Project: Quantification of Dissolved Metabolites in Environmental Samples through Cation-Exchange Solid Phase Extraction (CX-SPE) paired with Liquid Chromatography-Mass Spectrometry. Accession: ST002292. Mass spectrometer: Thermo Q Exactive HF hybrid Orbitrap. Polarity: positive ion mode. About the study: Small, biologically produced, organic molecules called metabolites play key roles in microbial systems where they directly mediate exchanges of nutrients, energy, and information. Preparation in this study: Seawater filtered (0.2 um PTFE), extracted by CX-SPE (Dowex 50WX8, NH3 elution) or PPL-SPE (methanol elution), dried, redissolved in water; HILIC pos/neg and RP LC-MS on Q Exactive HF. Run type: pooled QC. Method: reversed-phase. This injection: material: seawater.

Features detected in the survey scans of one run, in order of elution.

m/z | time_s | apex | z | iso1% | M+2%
260.114 | 465 | 5.6e4 | - | - | -
227.070 | 465 | 1.0e5 | - | - | -
189.065 | 465 | 2.9e5 | - | - | -
214.902 | 465 | 1.5e5 | - | - | -
149.035 | 465 | 6.4e4 | - | - | -
109.102 | 465 | 5.8e4 | - | - | -
177.091 | 466 | 1.4e5 | - | - | -
315.149 | 466 | 1.4e5 | - | - | -
253.041 | 466 | 1.1e5 | - | - | -
232.528 | 466 | 6.9e4 | - | - | -
267.118 | 466 | 6.7e4 | - | - | -
185.173 | 466 | 5.8e4 | - | - | -
378.170 | 466 | 5.8e4 | - | - | -
291.113 | 466 | 1.2e5 | - | - | -
146.079 | 466 | 6.4e4 | - | - | -
317.139 | 466 | 7.2e4 | - | - | -
210.058 | 466 | 7.0e4 | - | - | -
102.041 | 467 | 6.9e4 | - | - | -
92.523 | 467 | 6.4e4 | - | - | -
258.207 | 467 | 6.3e4 | - | - | -
113.060 | 467 | 7.9e4 | - | - | -
305.207 | 467 | 7.2e4 | - | - | -
217.123 | 467 | 5.8e4 | - | - | -
304.176 | 467 | 1.6e5 | - | - | -
309.131 | 467 | 7.9e4 | - | - | -
126.006 | 467 | 6.4e4 | - | - | -
278.011 | 468 | 1.5e5 | - | - | -
143.997 | 468 | 4.0e5 | - | - | -
270.153 | 469 | 8.3e4 | - | - | -
320.165 | 469 | 6.3e4 | - | - | -
225.094 | 469 | 3.2e5 | - | - | -
219.138 | 469 | 3.1e5 | 1 | 15 | -
176.014 | 469 | 9.7e4 | - | - | -
128.036 | 469 | 5.9e4 | - | - | -
111.021 | 470 | 3.7e5 | - | - | -
277.018 | 470 | 2.0e5 | - | - | -
406.147 | 470 | 6.8e4 | - | - | -
227.983 | 470 | 6.1e4 | - | - | -
478.151 | 470 | 6.4e4 | - | - | -
268.064 | 470 | 1.3e5 | - | - | -
